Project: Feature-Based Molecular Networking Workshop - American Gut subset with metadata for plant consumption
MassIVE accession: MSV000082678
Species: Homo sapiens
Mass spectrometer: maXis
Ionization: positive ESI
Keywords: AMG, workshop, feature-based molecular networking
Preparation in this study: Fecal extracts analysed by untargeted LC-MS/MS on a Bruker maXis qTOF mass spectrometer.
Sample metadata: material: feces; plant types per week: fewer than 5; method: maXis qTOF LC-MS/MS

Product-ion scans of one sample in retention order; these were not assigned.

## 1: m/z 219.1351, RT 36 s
Product m/z,INTENSITY
86.0984,44
128.1172,6
132.1025,100
173.1284,88
184.1020,6
201.1244,18
202.1068,10
202.1312,5
217.1023,6
219.1354,68

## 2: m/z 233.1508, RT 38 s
Product m/z,INTENSITY
86.0985,60
87.1039,14
110.0644,11
129.1044,10
132.1040,85
152.0674,10
169.1456,12
176.1115,13
187.1479,70
233.1530,100

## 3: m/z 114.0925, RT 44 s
Product m/z,INTENSITY
86.0733,8
90.9483,5
96.0842,11
114.0918,100

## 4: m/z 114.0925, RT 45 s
Product m/z,INTENSITY
86.0671,13
95.0595,8
96.0079,9
100.9449,9
108.9576,15
114.0922,100

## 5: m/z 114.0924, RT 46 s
Product m/z,INTENSITY
90.9487,10
95.0595,5
96.0106,5
105.0472,8
114.0922,100

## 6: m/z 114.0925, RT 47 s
Product m/z,INTENSITY
84.0830,2
90.9518,2
100.9438,3
114.0927,100

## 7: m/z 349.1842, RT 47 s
Product m/z,INTENSITY
84.0834,3
86.0974,5
126.0565,5
138.0897,4
173.0936,4
186.0926,4
189.0891,4
201.1297,5
347.1664,4
349.1850,100

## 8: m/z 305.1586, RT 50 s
Product m/z,INTENSITY
127.0495,69
132.1003,91
157.0985,60
157.1336,100
159.0938,54
159.1139,80
171.1142,65
223.1080,61
246.1012,58
303.1463,96

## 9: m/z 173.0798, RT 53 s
Product m/z,INTENSITY
84.0832,9
100.0816,7
107.0486,8
126.1304,7
128.0700,10
131.9322,9
142.1141,8
163.0495,8
164.0698,7
173.0809,100

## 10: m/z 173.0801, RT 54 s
Product m/z,INTENSITY
100.0418,10
100.0757,11
114.0576,14
118.0848,10
126.0921,13
128.0740,16
129.0997,18
131.0228,10
150.0166,11
173.0786,100

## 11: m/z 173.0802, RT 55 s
Product m/z,INTENSITY
83.0616,9
84.0467,13
126.1311,8
129.0680,12
131.0682,11
132.0011,8
137.0563,10
154.0896,8
167.0766,11
173.0795,100

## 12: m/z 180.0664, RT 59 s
Product m/z,INTENSITY
86.1009,100
97.9695,80
105.0320,84
124.0482,78
136.0762,87
152.0334,59
156.0823,62
157.9802,64
161.0193,62
165.0660,72

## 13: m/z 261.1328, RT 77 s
Product m/z,INTENSITY
81.0376,10
84.0275,9
119.0397,9
142.0709,10
142.1263,9
159.0887,10
189.1201,9
218.9923,12
245.1034,12
261.1330,100

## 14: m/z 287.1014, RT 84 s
Product m/z,INTENSITY
84.0454,5
104.0482,5
116.0727,8
129.1012,5
143.1220,5
155.0934,5
270.0750,10
285.1372,10
285.2836,7
287.0978,100

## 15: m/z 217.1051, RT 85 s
Product m/z,INTENSITY
84.0842,14
111.0939,12
144.0002,11
144.0820,15
149.1050,10
151.0079,11
154.1248,15
156.0752,12
174.0175,16
217.1049,100

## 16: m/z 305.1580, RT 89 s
Product m/z,INTENSITY
100.0772,15
123.0932,15
155.0885,14
173.0553,14
184.0023,14
190.0680,20
211.1307,17
215.1524,16
267.9475,14
305.1573,100

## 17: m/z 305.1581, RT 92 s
Product m/z,INTENSITY
111.0723,11
123.1193,11
158.1198,12
159.8048,11
172.0751,13
259.0570,11
282.0503,11
288.1509,16
303.1396,19
305.1582,100

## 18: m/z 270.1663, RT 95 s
Product m/z,INTENSITY
83.0605,15
93.0464,4
110.0729,100
156.0777,8
166.0608,6
178.1312,9
223.1558,18
251.1542,14
270.1668,6

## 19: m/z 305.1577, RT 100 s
Product m/z,INTENSITY
95.0503,13
199.1830,9
200.1855,15
232.1001,10
244.8864,11
246.0753,14
263.1921,11
269.9447,12
282.8865,13
305.1572,100

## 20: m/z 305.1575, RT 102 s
Product m/z,INTENSITY
86.0957,8
102.0606,8
104.0512,8
110.0753,15
114.0956,7
228.1743,8
281.8687,9
303.0880,8
303.1858,9
305.1584,100

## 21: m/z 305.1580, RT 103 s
Product m/z,INTENSITY
154.0777,12
170.0764,17
174.9859,13
183.0877,10
199.0734,21
200.1798,24
217.1279,12
231.0553,12
286.9358,12
305.1542,100

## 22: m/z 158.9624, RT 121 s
Product m/z,INTENSITY
106.9925,100
114.9724,90
126.0046,34
128.9508,59
131.0888,29
131.9740,29
143.0744,100
146.0621,34
153.9552,78
154.9619,30

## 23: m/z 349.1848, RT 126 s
Product m/z,INTENSITY
84.0875,9
87.0987,8
120.0818,18
130.0578,9
171.0919,8
188.9914,8
201.0645,9
246.0681,10
255.9920,11
349.1859,100

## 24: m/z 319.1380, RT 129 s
Product m/z,INTENSITY
84.0833,12
86.0982,13
159.1119,11
164.0698,6
181.0949,14
182.0780,8
188.0691,8
201.1257,6
261.1299,17
319.1360,100

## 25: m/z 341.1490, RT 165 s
Product m/z,INTENSITY
89.0589,8
110.0733,15
132.0799,10
183.0891,9
307.1959,8
325.1071,12
327.1307,8
339.1946,12
339.2306,13
341.1525,100

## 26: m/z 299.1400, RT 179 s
Product m/z,INTENSITY
167.0750,11
182.0830,12
196.1092,12
197.1064,14
211.1233,11
225.1021,15
257.1310,9
271.1473,19
280.2071,10
299.1385,100

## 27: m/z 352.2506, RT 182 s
Product m/z,INTENSITY
86.0994,61
117.0718,35
121.0662,47
131.0871,51
236.1778,36
316.2266,41
333.2033,37
334.2343,58
350.2896,39
352.2539,100

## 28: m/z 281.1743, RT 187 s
Product m/z,INTENSITY
86.1001,16
93.0728,13
95.0848,15
120.0829,10
169.1004,11
189.1425,13
226.1164,10
263.2195,11
279.1654,19
281.1738,100

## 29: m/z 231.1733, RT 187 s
Product m/z,INTENSITY
79.0570,12
107.0892,13
109.0530,14
122.0679,13
144.0853,13
145.1047,25
165.1413,15
213.1011,15
222.1299,19
222.1693,100

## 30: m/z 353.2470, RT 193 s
Product m/z,INTENSITY
93.0718,38
95.0861,35
133.1054,37
143.0889,38
183.1190,50
209.1320,37
271.1678,59
317.2286,44
351.2164,70
353.2454,100

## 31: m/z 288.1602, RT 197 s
Product m/z,INTENSITY
112.0778,14
115.0559,23
137.0604,53
143.0490,33
160.0545,17
188.0515,16
203.0711,97
204.0794,21
272.2622,11
288.1583,100

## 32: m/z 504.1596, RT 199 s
Product m/z,INTENSITY
81.0690,6
105.0710,7
228.0675,5
363.2387,5
398.1376,5
452.0946,5
482.1817,5
501.3712,5
502.3519,13
504.1581,100

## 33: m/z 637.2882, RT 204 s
Product m/z,INTENSITY
89.0619,30
133.0871,25
177.1134,15
255.1151,15
273.1602,16
299.1416,15
301.1557,100
302.1601,19
635.2560,16
637.2839,93

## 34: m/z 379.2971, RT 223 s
Product m/z,INTENSITY
124.0834,27
133.1015,24
135.0845,30
163.0737,22
344.2657,30
360.2917,27
361.2854,100
362.2849,38
377.2357,23
379.3009,79

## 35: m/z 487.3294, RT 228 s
Product m/z,INTENSITY
133.0860,21
155.0897,15
161.1323,18
193.1013,16
196.1312,14
271.2027,14
428.3132,16
430.3369,17
446.2931,13
487.3294,100

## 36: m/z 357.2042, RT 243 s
Product m/z,INTENSITY
135.1149,41
147.1167,31
189.1665,33
195.1419,33
203.0306,27
207.1408,45
243.2134,24
339.2787,29
355.2574,46
357.2078,100

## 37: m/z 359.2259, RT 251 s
Product m/z,INTENSITY
132.1023,35
146.1167,15
177.1692,8
212.2347,14
256.2639,27
300.2911,100
341.2170,6
357.1980,7
357.2715,7
359.2210,7

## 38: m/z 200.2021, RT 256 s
Product m/z,INTENSITY
85.0984,10
95.0876,7
107.0838,9
111.9795,8
130.0671,8
135.0411,7
137.8698,10
145.0986,7
188.1012,14
200.2025,100

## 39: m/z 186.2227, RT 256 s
Product m/z,INTENSITY
79.0043,8
85.1033,9
113.9622,10
119.9746,8
137.9580,11
162.0797,10
179.9812,16
181.1239,8
186.2243,100

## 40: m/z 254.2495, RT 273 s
Product m/z,INTENSITY
79.0546,10
83.0869,11
95.0885,6
97.0667,10
107.0859,5
111.1230,9
153.1307,5
171.1194,8
252.2592,6
254.2516,100

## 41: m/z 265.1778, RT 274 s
Product m/z,INTENSITY
107.0723,33
114.0518,15
136.9275,12
165.0753,12
181.0366,7
196.1022,6
237.1178,11
247.2249,29
263.2975,6
265.1752,100

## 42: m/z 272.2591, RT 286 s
Product m/z,INTENSITY
87.0450,5
212.2380,19
230.2481,100
231.2513,12
254.2488,11
272.2579,88

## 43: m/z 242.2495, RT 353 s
Product m/z,INTENSITY
88.0794,4
105.0459,3
113.0574,5
116.1079,3
117.0721,2
133.0743,2
184.1658,3
205.1201,2
242.2489,100

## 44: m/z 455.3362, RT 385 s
Product m/z,INTENSITY
81.0726,1
119.0882,1
120.0827,10
123.1159,1
166.0870,9
167.0906,2
187.1476,1
199.1036,1
234.1908,1
455.3354,100

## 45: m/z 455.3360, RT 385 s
Product m/z,INTENSITY
103.0579,1
120.0818,8
166.0872,11
455.3351,100

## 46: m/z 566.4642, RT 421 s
Product m/z,INTENSITY
311.2954,100
312.3002,18
549.4348,6

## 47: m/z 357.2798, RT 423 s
Product m/z,INTENSITY
85.1023,34
90.0937,48
107.0874,43
111.1179,33
135.1163,33
147.1191,36
161.1314,46
195.1439,34
249.1873,35
357.2762,100

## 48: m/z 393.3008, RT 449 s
Product m/z,INTENSITY
111.0447,3
113.1351,5
120.0844,4
135.1177,4
137.1351,3
149.0245,48
157.0938,4
168.9990,3
300.6889,3
393.2992,100

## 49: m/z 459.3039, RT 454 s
Product m/z,INTENSITY
141.0119,6
147.1199,10
235.0530,55
291.1145,30
311.2958,6
347.1789,100
348.1806,15
403.2376,48
404.2510,7
459.3048,8

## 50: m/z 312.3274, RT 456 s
Product m/z,INTENSITY
83.0870,5
102.0935,4
119.9952,4
125.0992,3
137.0576,3
158.1484,4
195.1256,7
219.2112,5
310.2313,3
312.3260,100

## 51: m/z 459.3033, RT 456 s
Product m/z,INTENSITY
147.1141,16
235.0527,68
236.0562,17
291.1159,25
311.2930,9
347.1763,100
348.1783,15
403.2372,35
404.2426,10
459.3042,11

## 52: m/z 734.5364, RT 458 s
Product m/z,INTENSITY
147.1154,7
149.1354,8
175.1489,9
201.1667,7
213.1630,7
215.1796,10
339.2714,15
414.3004,100
415.3048,29
731.5641,15

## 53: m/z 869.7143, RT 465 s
Product m/z,INTENSITY
98.9855,100
116.9957,8
267.1724,19
435.3610,21
436.3646,6

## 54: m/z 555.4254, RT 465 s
Product m/z,INTENSITY
93.0701,11
95.0863,12
119.0869,19
145.1033,16
149.1306,10
157.1001,20
183.1178,11
205.1570,11
472.3722,12
555.4244,100

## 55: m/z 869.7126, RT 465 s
Product m/z,INTENSITY
98.9852,100
116.9958,8
267.1725,18
435.3598,21
436.3632,6

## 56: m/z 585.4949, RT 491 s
Product m/z,INTENSITY
262.2539,12
264.2688,100
265.2721,19
266.2769,5
282.2794,14
285.2239,7
303.2337,12
564.5361,6
566.4912,31
567.4950,10

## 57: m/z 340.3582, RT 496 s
Product m/z,INTENSITY
88.0773,6
97.0651,3
109.1041,3
125.1312,6
144.1370,5
172.1772,3
227.1503,4
268.3066,5
338.3371,17
340.3581,100

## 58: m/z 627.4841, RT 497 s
Product m/z,INTENSITY
157.1071,4
159.1160,4
171.1402,8
309.2766,4
368.3671,6
428.3676,4
445.4096,6
625.4018,4
625.4655,26
627.4830,100

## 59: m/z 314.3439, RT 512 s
Product m/z,INTENSITY
81.0709,5
99.0468,4
117.0693,4
123.1224,7
255.2027,7
273.1645,5
287.7262,3
297.3342,5
314.3433,100

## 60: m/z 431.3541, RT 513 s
Product m/z,INTENSITY
98.9856,100
116.9953,7
151.0739,7
165.0922,25
167.0694,10
191.1087,5
429.3742,21
431.3555,19

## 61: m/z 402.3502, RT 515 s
Product m/z,INTENSITY
91.0558,3
136.0522,21
137.0612,42
138.0683,15
150.0697,10
163.0786,4
177.0907,22
191.1080,4
400.3581,6
402.3510,100

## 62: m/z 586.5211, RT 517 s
Product m/z,INTENSITY
252.2698,7
264.2697,100
265.2735,15
282.2783,10
550.4991,7
565.5749,18
568.5082,39
569.5140,14
583.5884,6

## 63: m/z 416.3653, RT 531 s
Product m/z,INTENSITY
97.1034,4
123.0815,6
135.0791,5
150.0689,24
151.0774,95
152.0827,11
191.1095,23
414.3904,5
416.3656,100

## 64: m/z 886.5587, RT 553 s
Product m/z,INTENSITY
475.2110,27
519.2377,20
547.2336,100
548.2404,40
606.2460,25
607.2557,85
608.2605,34
609.2659,30
882.7101,30
886.5522,49

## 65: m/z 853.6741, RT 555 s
Product m/z,INTENSITY
283.2627,3
284.2757,1
311.2928,3
312.2991,2
849.7209,1
850.7195,1
853.6767,100

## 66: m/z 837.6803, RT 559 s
Product m/z,INTENSITY
123.1184,1
227.2023,5
255.2336,25
256.2320,6
283.2647,26
284.2695,6
285.2674,2
311.2956,10
312.2998,6
837.6813,100

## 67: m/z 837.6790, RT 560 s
Product m/z,INTENSITY
227.2016,2
255.2329,3
283.2635,4
284.2706,2
311.2974,3
312.2953,2
553.4128,1
833.7376,1
834.7330,1
837.6803,100

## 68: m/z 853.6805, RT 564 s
Product m/z,INTENSITY
179.0263,2
255.2118,2
283.2672,11
284.2671,8
311.2943,7
312.3057,3
851.5364,6
851.6586,8
851.7355,2
853.6727,100

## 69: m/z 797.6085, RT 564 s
Product m/z,INTENSITY
227.1957,1
255.2292,1
256.2352,2
283.2601,1
284.2646,1
541.3645,1
793.6486,1
794.4899,1
794.6530,1
797.6111,100

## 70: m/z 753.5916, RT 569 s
Product m/z,INTENSITY
81.0724,2
93.0717,3
147.1189,3
177.1659,2
283.2631,2
525.3693,2
669.5977,2
751.4724,2
751.6401,2
753.5879,100

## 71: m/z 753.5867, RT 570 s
Product m/z,INTENSITY
95.0881,1
145.1007,2
178.1208,2
255.2351,1
314.2986,2
364.2520,2
579.7296,2
603.5026,2
751.3798,2
753.5878,100

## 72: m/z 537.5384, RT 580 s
Product m/z,INTENSITY
81.0725,5
121.1061,5
221.0623,5
281.3015,24
282.2789,100
283.2938,14
299.3117,25
300.3159,7
447.2235,5
537.5311,11

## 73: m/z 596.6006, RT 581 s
Product m/z,INTENSITY
256.2682,6
322.3454,13
340.3621,15
341.3578,12
358.3694,10
578.5872,100
579.5900,38
580.6030,6
596.5996,38

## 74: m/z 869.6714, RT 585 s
Product m/z,INTENSITY
284.2692,5
460.2299,6
533.2616,12
534.2671,5
592.2698,5
593.2764,14
594.2765,4
865.7217,6
867.6852,3
869.6700,100

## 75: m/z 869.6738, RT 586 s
Product m/z,INTENSITY
283.2653,5
446.2131,2
459.2185,3
505.2264,2
533.2548,7
534.2682,3
592.2682,7
593.2747,11
594.2787,5
869.6713,100

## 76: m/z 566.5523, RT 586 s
Product m/z,INTENSITY
95.0868,6
252.2685,14
264.2706,100
265.2740,33
282.2753,5
518.5256,5
519.5312,6
548.5410,26
549.5403,8
550.5543,5

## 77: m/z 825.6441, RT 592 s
Product m/z,INTENSITY
283.2608,3
284.2693,2
569.3954,1
821.6821,1
822.6962,1
823.6561,1
825.6438,100

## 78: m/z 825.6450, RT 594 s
Product m/z,INTENSITY
255.2367,1
255.8792,1
283.2639,3
284.2715,2
311.2929,1
541.3731,1
569.4019,1
821.6921,1
822.7104,1
825.6447,100

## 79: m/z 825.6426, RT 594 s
Product m/z,INTENSITY
255.2345,1
283.2646,5
284.2712,3
285.2672,1
569.4194,1
821.6823,1
823.6710,1
825.6439,100

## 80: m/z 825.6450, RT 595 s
Product m/z,INTENSITY
255.2351,1
283.2640,4
284.2673,3
311.2964,1
570.4107,1
821.6997,1
822.6774,1
823.6069,1
823.6824,1
825.6455,100

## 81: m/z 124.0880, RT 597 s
Product m/z,INTENSITY
81.0718,17
84.0590,15
124.0883,100

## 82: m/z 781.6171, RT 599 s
Product m/z,INTENSITY
117.0918,1
255.2359,1
256.2360,1
283.2632,4
284.2651,1
285.2762,1
309.2780,1
311.2970,1
526.3759,1
781.6182,100

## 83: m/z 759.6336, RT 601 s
Product m/z,INTENSITY
255.2339,10
283.2639,100
284.2684,19
311.2961,14

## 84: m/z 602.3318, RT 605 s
Product m/z,INTENSITY
96.0466,11
121.1069,12
153.1074,10
225.0219,10
243.0273,11
267.2836,8
286.0689,100
306.8495,10
377.1927,9
584.3054,10

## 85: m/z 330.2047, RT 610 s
Product m/z,INTENSITY
83.0669,12
107.0627,18
124.0867,85
165.1149,80
207.1246,100
208.1249,34
209.1235,15
230.1433,19
241.1723,13
267.1801,12

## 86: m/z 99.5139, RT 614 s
Product m/z,INTENSITY
88.0053,15
97.0118,100
98.0085,21

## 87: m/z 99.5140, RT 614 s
Product m/z,INTENSITY
88.0058,14
96.0107,6
97.0111,100
98.0087,5

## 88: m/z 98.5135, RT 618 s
Product m/z,INTENSITY
78.0014,4
87.0052,50
90.9471,6
95.0133,15
96.0105,100
97.0106,48

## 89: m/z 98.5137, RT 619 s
Product m/z,INTENSITY
74.9585,7
77.9983,8
78.9999,5
87.0068,67
88.0071,9
90.9493,8
95.0109,7
96.0110,100
97.0108,65

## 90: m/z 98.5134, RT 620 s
Product m/z,INTENSITY
74.9537,18
86.0080,25
87.0050,100
88.0054,23
90.0097,20
95.0120,37
96.0119,66
96.0739,7
97.0126,59

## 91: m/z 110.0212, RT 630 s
Product m/z,INTENSITY
80.9455,8
87.0064,63
93.0453,6
95.0146,7
96.0106,100
98.0135,9
99.9466,8
105.0149,7

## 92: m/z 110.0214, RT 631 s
Product m/z,INTENSITY
86.0085,31
86.9745,14
87.0058,100
90.9394,6
96.0108,23
99.9502,19
105.0171,27
110.0220,24

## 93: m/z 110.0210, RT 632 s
Product m/z,INTENSITY
86.0093,11
87.0059,100
90.9490,23
95.0143,16
96.0105,60
98.0135,13
99.9344,5
99.9525,5
105.0148,38

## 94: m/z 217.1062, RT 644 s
Product m/z,INTENSITY
82.0767,10
114.9705,10
127.0766,12
133.0000,13
145.9635,12
152.9981,10
154.9882,10
172.9777,11
181.9377,10
217.1045,100

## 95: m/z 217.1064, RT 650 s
Product m/z,INTENSITY
117.9716,12
126.9764,14
135.9473,11
171.9196,14
186.9326,13
193.9912,19
199.1470,14
203.9203,17
213.8877,12
217.1058,100

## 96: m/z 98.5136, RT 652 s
Product m/z,INTENSITY
87.0057,58
90.9499,20
93.0099,12
95.0152,14
96.0114,100

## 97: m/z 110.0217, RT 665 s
Product m/z,INTENSITY
77.9979,17
86.0062,5
87.0060,100
96.0112,81
98.0173,14
99.0167,29
100.9415,10
105.0152,17

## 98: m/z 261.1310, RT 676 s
Product m/z,INTENSITY
134.9211,11
141.9628,8
196.9190,8
214.9390,4
219.9422,6
232.8901,11
259.0744,9
261.1315,100

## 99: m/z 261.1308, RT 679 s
Product m/z,INTENSITY
102.0216,11
155.0906,9
184.0766,5
196.9229,8
233.9268,12
261.1302,100

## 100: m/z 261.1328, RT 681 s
Product m/z,INTENSITY
107.9519,5
110.0725,11
145.0521,10
145.0920,13
150.0638,12
198.1788,9
209.0825,6
219.0997,8
259.1137,11
261.1329,100

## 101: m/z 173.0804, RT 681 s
Product m/z,INTENSITY
122.0256,15
131.9302,41
131.9772,14
133.9341,17
148.9788,39
149.9409,46
150.0158,22
151.9355,14
167.9515,32
173.0787,100

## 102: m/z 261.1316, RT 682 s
Product m/z,INTENSITY
95.0909,10
101.0965,17
114.0475,11
120.0871,12
189.0855,16
229.9588,14
236.8719,12
237.9480,11
243.0231,11
261.1328,100

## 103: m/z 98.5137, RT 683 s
Product m/z,INTENSITY
86.0100,15
87.0043,28
90.9507,11
95.0127,14
96.0117,100

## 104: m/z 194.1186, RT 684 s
Product m/z,INTENSITY
102.9518,8
107.0461,16
135.0445,50
151.1111,10
151.9387,12
154.1216,6
170.0071,16
186.9376,9
194.1216,100

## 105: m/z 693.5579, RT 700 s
Product m/z,INTENSITY
97.1033,6
268.2663,6
308.2989,10
326.3036,20
534.5250,12
552.5373,100
553.5416,39
554.5463,7
676.5670,6
693.5548,13

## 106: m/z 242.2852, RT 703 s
Product m/z,INTENSITY
84.0801,6
97.1063,10
99.0930,6
149.1371,6
226.8957,5
242.2883,100

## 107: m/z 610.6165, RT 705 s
Product m/z,INTENSITY
85.1030,15
270.2833,48
322.3494,42
323.3543,15
340.3587,87
341.3687,18
358.3708,20
592.6026,100
593.6102,65
610.6200,54

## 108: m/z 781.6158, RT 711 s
Product m/z,INTENSITY
184.0750,16
185.0792,2
255.2322,2
264.2667,3
283.2640,7
284.2658,4
604.6031,2
777.6722,2
779.5209,2
781.6143,100

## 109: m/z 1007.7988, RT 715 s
Product m/z,INTENSITY
283.2646,100
284.2674,23
285.2696,4
311.2962,85
312.2983,18

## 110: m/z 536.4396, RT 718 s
Product m/z,INTENSITY
95.0864,64
105.0714,51
119.0865,61
121.1018,52
123.1161,51
159.1212,58
265.2549,53
282.2821,54
388.3102,54
536.4396,100

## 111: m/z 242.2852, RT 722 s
Product m/z,INTENSITY
118.9439,9
133.1058,12
208.8761,3
242.2885,100

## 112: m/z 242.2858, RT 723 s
Product m/z,INTENSITY
79.0562,18
122.9874,4
242.2877,100

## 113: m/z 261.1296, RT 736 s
Product m/z,INTENSITY
108.0861,13
124.0968,6
131.0719,9
132.0770,5
203.8742,8
207.8999,7
228.0500,11
229.1504,6
261.1302,100

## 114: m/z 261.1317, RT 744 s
Product m/z,INTENSITY
210.8977,12
214.1547,7
225.2449,5
225.2726,4
233.2051,13
244.1731,6
254.8400,8
259.1141,10
261.1303,100

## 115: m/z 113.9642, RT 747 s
Product m/z,INTENSITY
90.9502,67
108.9604,24
113.9635,100

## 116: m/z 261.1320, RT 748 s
Product m/z,INTENSITY
126.0537,9
226.8793,6
259.1119,10
261.1283,100

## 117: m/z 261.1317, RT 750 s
Product m/z,INTENSITY
116.9763,9
123.1151,12
131.9810,15
139.1145,8
237.8149,9
261.1321,100

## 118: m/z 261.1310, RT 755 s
Product m/z,INTENSITY
139.0741,6
157.8871,9
170.9384,9
175.0971,7
200.1287,13
208.8871,14
225.8862,10
236.8812,7
255.9372,14
261.1329,100

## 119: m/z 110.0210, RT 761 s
Product m/z,INTENSITY
86.0078,13
87.0062,100
88.9544,8
95.0119,10
96.0123,41
99.0142,14
105.0168,10
106.0152,11
107.0126,10
